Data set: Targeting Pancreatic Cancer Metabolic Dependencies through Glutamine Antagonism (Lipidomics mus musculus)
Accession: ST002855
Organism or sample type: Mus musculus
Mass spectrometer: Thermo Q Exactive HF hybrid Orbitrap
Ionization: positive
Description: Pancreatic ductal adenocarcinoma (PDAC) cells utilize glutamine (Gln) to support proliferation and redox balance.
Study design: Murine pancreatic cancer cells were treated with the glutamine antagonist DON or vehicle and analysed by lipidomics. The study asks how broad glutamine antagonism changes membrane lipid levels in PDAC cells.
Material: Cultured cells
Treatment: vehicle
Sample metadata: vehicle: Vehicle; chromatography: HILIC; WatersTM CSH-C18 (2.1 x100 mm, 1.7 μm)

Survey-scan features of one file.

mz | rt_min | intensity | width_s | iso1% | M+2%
435.2947 | 11.97 | 1.4e4 | 29 | - | -
874.4839 | 11.99 | 1.6e5 | 12 | 44 | 10
830.5212 | 11.99 | 7.0e4 | 12 | 52 | -
732.2040 | 11.99 | 3.1e4 | 9 | 57 | -
640.6032 | 11.99 | 3.1e4 | 8 | 43 | -
912.5235 | 11.99 | 3.0e4 | 12 | - | -
505.4489 | 11.99 | 2.7e4 | 37 | - | -
794.0158 | 11.99 | 2.2e4 | 11 | - | -
881.5936 | 11.99 | 1.9e4 | 17 | - | -
869.4939 | 11.99 | 1.8e4 | 11 | - | -
895.4999 | 11.99 | 1.5e4 | 8 | - | -
724.5288 | 12.02 | 4.9e4 | 9 | 34 | -
959.4632 | 12.02 | 1.7e4 | 16 | - | -
385.7534 | 12.02 | 1.7e4 | 12 | - | -
738.5401 | 12.04 | 5.0e4 | 12 | 52 | -
537.9150 | 12.04 | 2.0e4 | 17 | - | -
794.5290 | 12.04 | 1.7e4 | 6 | - | -
361.2345 | 12.04 | 1.3e4 | 19 | - | -
482.4048 | 12.04 | 1.3e4 | 50 | - | -
536.1651 | 12.08 | 1.2e5 | 36 | 39 | 24
764.5221 | 12.08 | 9.9e4 | 9 | 50 | 15
740.5218 | 12.08 | 2.3e4 | 16 | 48 | -
786.5038 | 12.10 | 2.6e4 | 7 | - | -
750.5437 | 12.10 | 1.6e4 | 7 | - | -
814.5731 | 12.13 | 4.0e4 | 11 | 64 | -
911.5616 | 12.15 | 1.5e5 | 9 | 47 | 14
532.4698 | 12.15 | 9.9e4 | 8 | 34 | -
889.5797 | 12.15 | 7.6e4 | 9 | 55 | 20
492.4771 | 12.15 | 6.1e4 | 8 | 42 | -
510.4879 | 12.15 | 6.1e4 | 8 | 43 | -
868.5906 | 12.15 | 5.6e4 | 9 | 47 | 19
568.5409 | 12.15 | 4.8e4 | 9 | 46 | -
851.5648 | 12.15 | 2.1e4 | 8 | 75 | -
764.5558 | 12.15 | 1.6e4 | 28 | - | -
930.6062 | 12.15 | 1.5e4 | 8 | 60 | -
744.5808 | 12.15 | 1.4e4 | 29 | - | -
629.5503 | 12.17 | 1.2e5 | 9 | 46 | 11
933.5435 | 12.17 | 7.5e4 | 9 | 54 | 18
591.5344 | 12.17 | 5.2e4 | 9 | 31 | -
889.5291 | 12.17 | 3.7e4 | 9 | 45 | -
873.5459 | 12.17 | 3.4e4 | 9 | 53 | -
554.4778 | 12.17 | 2.1e4 | 8 | - | -
820.5245 | 12.17 | 2.0e4 | 9 | - | -
862.5096 | 12.17 | 1.7e4 | 7 | 78 | -
559.4330 | 12.17 | 1.6e4 | 5 | - | -
714.5067 | 12.17 | 1.3e4 | 8 | - | -
555.8894 | 12.19 | 1.1e5 | 5 | - | -
597.9365 | 12.19 | 1.0e5 | 5 | - | -
535.8833 | 12.19 | 4.8e4 | 5 | - | -
578.9051 | 12.19 | 4.3e4 | 10 | - | -
746.5337 | 12.19 | 2.6e4 | 9 | 43 | -
1018.5208 | 12.19 | 1.8e4 | 9 | - | -
593.9053 | 12.19 | 1.8e4 | 8 | - | -
895.5282 | 12.19 | 1.7e4 | 9 | 90 | -
394.3007 | 12.22 | 1.4e4 | 15 | - | -
744.4940 | 12.24 | 5.2e4 | 8 | 44 | -
766.4750 | 12.24 | 2.8e4 | 8 | 46 | -
866.6310 | 12.24 | 2.3e4 | 16 | - | -
845.5512 | 12.24 | 2.0e4 | 7 | - | -
796.5841 | 12.24 | 1.5e4 | 23 | - | -
823.5692 | 12.26 | 3.8e4 | 17 | 65 | -
563.5396 | 12.26 | 2.3e4 | 11 | - | -
742.5748 | 12.28 | 1.2e5 | 21 | 46 | -
726.5411 | 12.28 | 7.6e4 | 11 | 49 | -
758.1986 | 12.28 | 2.2e4 | 13 | 55 | -
947.5323 | 12.28 | 1.8e4 | 12 | - | -
838.5094 | 12.31 | 1.4e5 | 9 | - | -
788.5766 | 12.31 | 1.1e5 | 7 | 40 | 12
900.4998 | 12.31 | 1.0e5 | 12 | 55 | -
1538.1120 | 12.31 | 6.4e4 | 7 | 103 | -
790.6063 | 12.31 | 4.7e4 | 8 | 41 | -
851.5164 | 12.31 | 3.1e4 | 8 | 110 | -
944.5565 | 12.31 | 2.3e4 | 13 | - | -
1516.1281 | 12.31 | 2.1e4 | 7 | - | -
841.0275 | 12.31 | 2.1e4 | 5 | - | -
820.5440 | 12.31 | 1.9e4 | 9 | 61 | -
922.4816 | 12.31 | 1.9e4 | 15 | - | -
859.5109 | 12.31 | 1.7e4 | 11 | - | -
985.4788 | 12.31 | 1.7e4 | 16 | 82 | -
409.3825 | 12.31 | 1.5e4 | 7 | - | -
846.5395 | 12.31 | 1.3e4 | 17 | - | -
781.0523 | 12.33 | 1.4e5 | 8 | 19 | -
788.5433 | 12.33 | 1.1e5 | 9 | 44 | -
862.5541 | 12.33 | 1.1e5 | 12 | 54 | 20
878.5180 | 12.33 | 7.2e4 | 12 | 46 | -
856.5373 | 12.33 | 6.4e4 | 11 | 29 | -
767.5430 | 12.33 | 6.2e4 | 9 | 60 | -
769.5592 | 12.33 | 5.1e4 | 8 | 85 | -
740.5595 | 12.33 | 5.0e4 | 9 | 40 | -
923.4864 | 12.33 | 4.7e4 | 12 | - | -
1159.3314 | 12.33 | 4.6e4 | 5 | 93 | -
881.5015 | 12.33 | 4.1e4 | 12 | 42 | -
702.5425 | 12.33 | 3.1e4 | 11 | - | -
758.9372 | 12.33 | 2.9e4 | 8 | 38 | -
758.1909 | 12.33 | 2.8e4 | 12 | 44 | -
832.5733 | 12.33 | 2.7e4 | 20 | - | -
757.5710 | 12.33 | 2.6e4 | 15 | - | -
1202.3224 | 12.33 | 2.0e4 | 8 | - | -
894.5081 | 12.33 | 2.0e4 | 12 | - | -
920.5121 | 12.33 | 1.8e4 | 15 | 64 | -
